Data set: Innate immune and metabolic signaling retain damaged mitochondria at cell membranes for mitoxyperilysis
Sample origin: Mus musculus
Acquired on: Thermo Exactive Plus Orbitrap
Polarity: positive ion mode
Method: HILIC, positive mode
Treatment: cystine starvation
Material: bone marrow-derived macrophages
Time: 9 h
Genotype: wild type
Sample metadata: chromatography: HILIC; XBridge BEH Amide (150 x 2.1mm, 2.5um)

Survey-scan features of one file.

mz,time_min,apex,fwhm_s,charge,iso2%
124.9374,19.50,2.4e6,46,-,-
167.9794,19.50,6.4e5,42,-,-
327.9300,19.50,6.3e5,39,-,-
178.0238,19.50,3.7e5,37,-,-
284.8881,19.50,3.7e5,48,-,-
513.9183,19.50,3.4e5,27,-,-
327.0084,19.50,3.2e5,30,-,-
595.9208,19.50,2.9e5,32,-,-
525.4535,19.50,2.5e5,14,-,-
260.1712,19.50,2.4e5,14,-,-
262.9060,19.50,2.3e5,67,-,-
305.9481,19.54,6.7e5,44,-,-
348.9903,19.54,3.5e5,30,-,-
370.9721,19.54,3.5e5,23,-,-
277.9561,19.54,2.8e5,76,-,-
164.9952,19.54,2.5e5,58,-,-
299.9298,19.54,2.3e5,32,-,-
723.0663,19.58,1.7e6,11,1,-
805.0688,19.58,8.8e5,7,-,-
261.1551,19.58,6.7e5,14,-,-
200.0403,19.58,6.2e5,101,-,-
578.0354,19.58,4.4e5,11,-,-
290.0838,19.58,4.0e5,14,-,-
283.1365,19.58,3.0e5,12,-,-
312.0656,19.58,2.8e5,14,-,-
701.0841,19.62,2.4e6,11,-,-
691.0579,19.62,9.9e5,9,-,-
669.0771,19.62,9.4e5,12,-,-
388.1168,19.62,6.6e5,12,-,-
713.0402,19.62,5.8e5,9,-,-
671.0723,19.62,4.8e5,7,-,-
693.0528,19.62,4.6e5,9,-,-
274.1868,19.62,3.7e5,14,-,-
735.0223,19.62,3.3e5,9,-,-
552.1235,19.62,2.2e5,9,-,-
284.1320,19.66,1.9e6,14,1,-
306.1139,19.66,1.0e6,12,-,-
470.1202,19.66,3.6e5,14,-,-
450.1572,19.66,3.0e5,9,-,-
202.9690,19.66,2.8e5,60,-,-
104.9643,19.66,2.6e5,21,-,-
296.1682,19.66,2.2e5,14,-,-
120.9660,19.70,2.1e6,49,-,-
330.0719,19.70,2.3e5,75,-,-
128.9533,19.74,2.2e6,78,-,-
484.1357,19.74,3.0e5,12,-,-
298.1477,19.77,1.2e6,14,1,-
402.1324,19.77,9.3e5,12,-,-
320.1294,19.77,8.4e5,14,-,-
858.7295,19.77,6.8e5,9,-,-
851.0684,19.77,5.2e5,7,3,-
859.0636,19.77,3.5e5,12,-,-
866.0569,19.77,2.9e5,9,3,-
749.2784,19.81,1.6e6,19,1,-
610.1930,19.81,5.0e5,19,1,-
793.2428,19.81,4.6e5,12,1,-
427.0940,19.85,1.5e6,12,1,-
449.0761,19.85,1.2e6,12,1,11
303.1766,19.85,1.1e6,12,-,-
471.0581,19.85,5.9e5,14,-,-
290.1191,19.85,4.4e5,14,-,-
347.1403,19.85,3.6e5,12,-,-
606.1199,19.85,3.3e5,12,-,-
325.1583,19.85,3.2e5,12,-,-
493.0401,19.85,3.2e5,14,-,-
372.1218,19.85,3.1e5,12,-,-
504.9960,19.85,3.1e5,16,-,-
524.1171,19.85,2.3e5,14,-,-
256.1261,19.89,2.7e6,14,1,-
246.1554,19.89,2.2e6,14,1,-
278.1078,19.89,1.5e6,14,1,-
360.1107,19.89,1.1e6,14,1,-
442.1138,19.89,4.8e5,14,-,-
268.1374,19.89,4.8e5,14,-,-
483.0139,19.89,3.6e5,16,-,-
164.1389,19.89,2.3e5,47,-,-
304.1605,19.93,1.8e6,12,1,-
146.9815,19.93,7.8e5,9,-,-
638.0504,19.93,5.9e5,19,1,-
326.1424,19.93,4.3e5,12,-,-
392.0422,19.97,2.3e6,24,1,-
474.0454,19.97,1.7e6,21,1,-
556.0478,19.97,9.6e5,21,1,-
288.0574,19.97,4.3e5,24,-,-
720.0527,19.97,2.4e5,12,-,-
504.1791,20.01,1.8e6,14,1,-
482.1971,20.01,1.7e6,14,1,-
197.0005,20.01,1.6e6,72,1,-
326.0130,20.01,4.0e5,33,-,-
347.9949,20.01,2.6e5,24,-,-
168.9635,20.05,1.9e6,26,-,-
173.9846,20.05,6.5e5,77,-,-
526.1612,20.05,5.3e5,12,1,-
416.2239,20.05,4.2e5,12,-,-
460.1880,20.05,3.5e5,12,-,-
438.2060,20.05,3.5e5,9,-,-
297.1524,20.09,2.4e6,12,1,-
319.1342,20.09,1.6e6,12,1,-
401.1372,20.09,1.4e6,12,1,-
483.1405,20.09,5.1e5,9,-,-
293.9987,20.09,4.8e5,81,-,-
298.1363,20.09,4.3e5,14,-,-
565.1430,20.09,3.8e5,9,-,-
258.1440,20.09,3.3e5,12,-,-
786.9296,20.09,2.6e5,7,2,-
257.1601,20.09,2.5e5,7,-,-
717.7019,20.13,5.5e5,9,3,-
665.6904,20.13,3.0e5,9,3,-
699.3716,20.13,2.9e5,9,3,-
359.2026,20.16,5.1e5,14,1,-
290.1450,20.16,3.8e5,17,-,-
381.1845,20.16,2.9e5,14,-,-
140.0681,20.20,1.3e6,129,1,-
270.1415,20.20,6.7e5,19,1,-
262.1391,20.20,3.5e5,40,-,-
292.1234,20.20,3.1e5,12,-,-
748.2943,20.24,1.9e6,10,1,-
248.1597,20.24,1.8e6,24,1,-
306.1138,20.24,6.5e5,10,-,-
504.2145,20.24,4.7e5,10,-,-
284.1320,20.28,2.7e6,12,1,-
482.2323,20.28,1.7e6,12,1,-
229.0497,20.28,2.2e5,45,-,-
303.1764,20.32,1.9e6,14,1,-
254.1216,20.32,6.1e5,12,-,-
262.1131,20.32,5.4e5,9,-,-
325.1583,20.32,4.5e5,12,-,-
240.1312,20.36,2.7e6,12,1,-
146.9816,20.36,9.9e5,47,-,-
102.0912,20.36,3.8e5,74,-,-
263.1476,20.36,2.3e5,14,-,-
298.1363,20.40,1.3e6,24,1,-
178.0585,20.40,1.2e6,67,1,-
142.1225,20.40,9.7e5,192,-,-
205.1179,20.40,5.2e5,19,-,-
201.1231,20.40,4.8e5,14,-,-
432.2262,20.40,4.2e5,19,1,-
222.0287,20.40,3.1e5,33,-,-
518.2671,20.40,2.8e5,9,-,-
445.2157,20.40,2.2e5,9,-,-
262.1752,20.44,1.5e6,12,1,-
532.1863,20.44,1.2e6,9,1,-
554.1673,20.44,4.4e5,9,-,-
572.6754,20.48,9.6e5,17,3,-
541.2972,20.48,5.8e5,10,-,-
271.1518,20.48,5.7e5,10,-,-
204.0863,20.48,5.5e5,14,-,-
858.5077,20.48,4.8e5,14,2,-
124.0868,20.48,3.4e5,10,-,-
301.1860,20.48,3.4e5,14,-,-
389.1200,20.48,2.8e5,31,-,-
185.0702,20.48,2.5e5,38,-,-
261.0871,20.48,2.3e5,96,-,-
140.0017,20.52,2.8e6,14,1,-
708.2528,20.52,2.3e6,17,1,7
98.9752,20.52,1.1e6,14,-,-
158.0123,20.52,1.0e6,14,-,-
181.0282,20.52,7.4e5,14,-,-
547.2828,20.52,6.0e5,14,-,-
180.9782,20.52,5.3e5,14,-,-
138.0548,20.52,5.1e5,14,-,-
546.2021,20.52,4.8e5,12,-,-
262.9807,20.52,3.9e5,17,-,-
222.0967,20.52,3.3e5,12,-,-
384.1488,20.52,2.9e5,12,-,-
658.3390,20.56,1.0e6,12,3,-
367.1380,20.56,6.7e5,31,1,-
511.6857,20.56,6.3e5,9,-,-
124.9997,20.56,2.7e5,47,-,-
111.0551,20.56,2.5e5,103,-,-
268.1372,20.60,9.6e5,14,-,-
247.1525,20.60,6.0e5,16,-,-
429.2210,20.60,4.1e5,16,-,-
274.0122,20.60,3.3e5,126,-,-
311.1427,20.60,2.7e5,12,-,-
272.0167,20.64,9.0e5,129,-,-
446.2347,20.64,4.5e5,14,1,-
428.2604,20.68,7.5e5,16,1,-
372.2230,20.68,3.6e5,14,-,-
364.0641,20.68,3.2e5,137,-,-
214.6340,20.68,2.2e5,16,-,-
297.1524,20.72,1.1e6,14,1,-
272.1709,20.72,8.0e5,35,1,-
120.1018,20.72,6.3e5,45,-,-
375.2227,20.75,2.2e6,9,1,-
256.1261,20.75,5.3e5,16,-,-
290.1450,20.75,4.9e5,28,1,-
348.0691,20.79,8.9e5,110,1,-
226.1157,20.79,5.4e5,14,-,-
187.1075,20.79,4.3e5,14,-,-
108.0554,20.79,2.8e5,103,-,-
132.0766,20.79,2.7e5,93,-,-
727.3727,20.79,2.2e5,14,2,-
345.0769,20.83,1.2e6,72,1,-
130.0861,20.83,1.2e6,40,1,-
484.2756,20.83,1.0e6,9,1,-
129.1021,20.83,9.7e5,19,1,-
242.6413,20.83,5.8e5,9,-,-
428.0355,20.83,4.3e5,88,-,-
495.7678,20.83,3.4e5,19,2,-
444.0304,20.83,2.7e5,134,-,-
200.1391,20.87,9.0e5,17,1,-
147.1126,20.87,7.3e5,17,-,-
366.1383,20.87,4.9e5,17,-,-
84.0807,20.87,4.7e5,24,-,-
170.1285,20.87,3.4e5,64,-,-
262.1131,20.87,2.5e5,14,-,-
115.1228,20.87,2.4e5,21,-,-
425.2057,20.87,2.4e5,9,-,-
219.1468,20.91,4.6e5,17,-,-
165.1390,20.91,2.3e5,31,-,-
244.1649,20.99,1.0e6,36,1,-
476.1840,20.99,9.7e5,10,-,-
346.2073,21.03,6.3e5,12,1,-
283.1367,21.03,6.2e5,14,-,-
796.9037,21.03,5.0e5,12,2,-
826.7603,21.03,2.3e5,12,3,-
765.0660,21.03,2.2e5,14,3,-
871.7799,21.07,3.4e5,10,3,-
440.1863,21.11,8.7e5,10,1,-
742.3790,21.11,2.5e5,10,-,-
829.4289,21.15,2.9e5,10,-,-
152.1432,21.15,2.3e5,146,-,-
208.1804,21.19,3.7e5,158,-,-
790.0721,21.23,2.2e5,10,-,-
110.0711,21.27,1.2e6,93,-,-
312.1768,21.31,8.6e5,27,1,-
791.9059,21.31,4.1e5,7,3,-
170.0922,21.31,3.8e5,110,-,-
792.0736,21.31,3.3e5,12,-,-
315.2015,21.36,8.9e5,15,1,-
308.6305,21.40,1.6e6,10,-,-
616.2534,21.40,1.3e6,10,-,-
204.0863,21.40,5.2e5,12,-,-
892.2866,21.44,1.4e6,12,1,11
870.3042,21.44,8.5e5,15,1,15
708.2529,21.44,3.1e5,10,-,-
602.2388,21.48,3.6e5,7,-,-
167.1540,21.48,3.4e5,188,-,-
307.1488,21.52,3.4e5,14,-,-
308.0900,21.56,4.2e5,131,-,-
150.1276,21.56,2.9e5,177,-,-
510.1931,21.56,2.8e5,19,2,-
239.1053,21.60,3.2e5,113,-,-
284.1707,21.64,7.8e5,24,1,-
186.1234,21.64,5.8e5,14,-,-
129.1020,21.64,5.7e5,19,-,-
205.1309,21.64,2.8e5,14,-,-
84.0806,21.64,2.8e5,19,-,-
226.1157,21.68,1.9e6,17,1,-
382.1807,21.76,1.0e6,10,-,-
301.1860,21.80,1.3e6,15,1,-
129.1384,21.80,7.4e5,27,-,-
328.6943,21.80,2.2e5,10,-,-
418.1976,21.84,8.0e5,10,2,-
204.0863,21.84,5.8e5,12,-,-
138.0548,21.84,5.2e5,12,-,-
318.1759,21.84,2.2e5,12,-,-
157.9745,21.92,1.1e6,34,-,-
272.1708,21.96,1.6e6,12,1,-
544.2341,21.96,7.7e5,7,-,-
222.6552,21.96,4.0e5,19,2,-
461.7137,22.00,9.3e5,10,2,-
396.1964,22.00,8.3e5,7,-,-
250.0927,22.00,3.7e5,19,-,-
266.1467,22.00,3.3e5,10,-,-
298.0958,22.00,2.7e5,22,-,-
478.7843,22.04,7.7e5,12,2,-
282.1778,22.08,2.2e5,10,-,-
845.9603,22.12,4.6e5,7,-,-
629.8022,22.12,4.0e5,10,2,-
845.8601,22.12,3.7e5,7,-,-
846.0607,22.12,3.4e5,7,-,-
491.1837,22.16,7.0e5,7,-,-
469.2016,22.16,7.0e5,7,-,-
164.9297,22.16,4.5e5,29,-,-
309.1645,22.16,4.5e5,36,1,-
357.2483,22.20,7.5e5,10,1,-
153.9787,22.24,9.2e5,43,-,-
196.9504,22.24,6.4e5,29,-,-
132.9580,22.24,5.8e5,41,-,-
278.9529,22.24,5.6e5,34,-,-
111.9842,22.24,4.8e5,43,-,-
200.9963,22.24,4.7e5,128,-,-
193.9297,22.24,4.5e5,24,-,-
215.0109,22.24,4.4e5,65,-,-
131.9296,22.24,3.9e5,15,-,-
114.9474,22.24,3.4e5,45,-,-
156.9746,22.24,3.1e5,48,-,-
196.0036,22.24,2.8e5,103,-,-
172.9561,22.24,2.6e5,17,-,-
98.5119,22.24,2.5e5,41,-,-
195.0051,22.24,2.4e5,46,-,-
72.0807,22.32,1.1e6,19,-,-
183.1101,22.32,5.5e5,12,-,-
369.2482,22.32,5.4e5,14,1,-
531.2875,22.32,3.9e5,14,2,-
186.9951,22.32,2.2e5,84,-,-
189.1343,22.36,2.2e6,21,1,-
615.3468,22.36,2.3e5,10,-,-
210.9926,22.36,2.3e5,31,-,-
379.7067,22.36,2.2e5,14,-,-
70.0651,22.40,2.0e6,7,-,-
164.1388,22.40,2.5e5,17,-,-
580.3175,22.40,2.5e5,10,-,-
143.1177,22.40,2.2e5,163,-,-
191.0763,22.44,1.8e6,21,1,-
129.1020,22.44,1.4e6,19,1,30
99.0915,22.44,1.0e6,21,-,-
261.0523,22.44,7.2e5,19,-,-
157.1081,22.44,4.2e5,26,-,-
175.0571,22.44,3.1e5,31,-,-
148.1096,22.44,2.8e5,19,-,-
158.0922,22.48,2.7e6,26,1,-
176.1157,22.48,2.7e6,26,1,-
148.1159,22.48,2.6e6,19,1,-
70.0651,22.48,2.5e6,24,1,-
116.0704,22.48,1.4e6,26,-,-
102.0912,22.48,1.1e6,24,-,-
133.0969,22.48,7.4e5,26,-,-
128.0704,22.48,2.9e5,43,-,-
129.1133,22.48,2.4e5,24,-,-
258.1919,22.48,2.4e5,17,-,-
263.0527,22.48,2.4e5,19,-,-
289.0526,22.48,2.3e5,24,-,-
112.0867,22.52,1.3e6,28,-,-
349.2293,22.52,8.6e5,17,-,-
371.2112,22.52,4.2e5,17,-,-
175.1794,22.52,3.2e5,14,-,-
115.0864,22.52,2.6e5,33,-,-
179.0899,22.56,6.2e5,24,-,-
219.0823,22.56,5.7e5,24,-,-
527.3108,22.56,2.9e5,14,2,-
148.1078,22.56,2.7e5,26,-,-
635.3414,22.56,2.6e5,17,2,-
309.1645,22.60,5.0e5,24,-,-
146.0922,22.60,3.1e5,31,-,-
175.0582,22.60,2.6e5,19,-,-
317.0585,22.60,2.5e5,21,-,-
476.2766,22.64,2.0e6,19,2,-
367.1810,22.64,7.0e5,31,-,-
513.2951,22.72,4.4e5,14,2,-
316.1968,22.72,2.6e5,12,-,-
262.1276,22.80,8.9e5,14,-,-
163.1079,22.80,5.1e5,17,-,-
494.2507,22.80,2.5e5,10,-,-
467.1001,22.80,2.3e5,17,-,-
260.1120,22.80,2.2e5,14,-,-
369.1231,22.84,2.8e5,14,-,-
298.1863,22.88,5.7e5,27,1,-
509.1942,22.88,5.5e5,12,1,-
289.9795,22.88,2.4e5,137,-,-
400.6568,22.88,2.4e5,24,-,-
206.1515,22.92,2.4e5,22,-,-
164.9297,23.16,7.1e5,143,-,-
142.9479,23.20,9.1e5,174,-,-
128.9533,23.24,5.8e5,114,-,-
262.9061,23.24,3.5e5,82,-,-
136.0617,23.36,4.1e5,456,-,-
98.0711,23.40,3.9e5,75,-,-
85.0759,23.44,2.2e6,362,-,-
275.2068,23.44,4.9e5,31,1,-
124.0868,23.44,4.8e5,70,-,-
395.7106,23.52,2.3e5,24,-,-
303.2129,23.56,3.5e5,46,-,-
126.1024,23.64,4.6e5,75,-,-
157.9746,23.68,2.1e6,502,1,-
166.1134,23.72,6.4e5,41,-,-
101.0709,23.85,1.1e6,446,-,-
179.0924,23.85,2.3e5,70,-,-
128.1181,23.89,3.1e5,116,-,-
154.9772,24.01,1.3e6,273,-,-
159.9700,24.01,8.3e5,489,-,-
114.0661,24.01,2.9e5,1159,-,-
113.1072,24.09,2.6e5,477,-,-
131.1178,24.25,7.8e5,307,-,-
172.9877,24.25,4.8e5,208,-,-
145.0970,24.25,4.5e5,1105,-,-
84.0443,24.25,3.9e5,1132,-,-
86.0599,24.25,3.9e5,1175,-,-
131.9612,24.45,2.2e5,169,-,-
88.0756,24.57,1.4e6,628,-,-
74.0600,25.14,1.6e6,131,-,-
342.1357,26.07,2.3e5,77,-,-
685.2791,26.11,2.2e6,55,1,-
344.1464,26.11,7.1e5,68,-,-
263.1455,26.11,4.2e5,65,-,-
707.2612,26.11,2.5e5,65,-,-
344.1415,26.15,5.1e5,58,-,-
176.0915,26.26,3.9e5,75,-,-
139.1229,26.55,3.6e5,531,-,-
161.0239,26.79,3.2e5,203,-,-
208.9905,27.15,2.9e5,203,-,-
72.0807,27.60,2.1e6,84,-,-
89.1072,27.72,5.2e5,77,-,-
82.0263,27.92,2.5e5,183,-,-
83.0854,27.95,1.8e6,670,-,-
82.5370,28.03,6.2e5,117,-,-
201.0718,28.11,1.7e6,132,-,-
198.9850,28.11,2.5e5,120,-,-
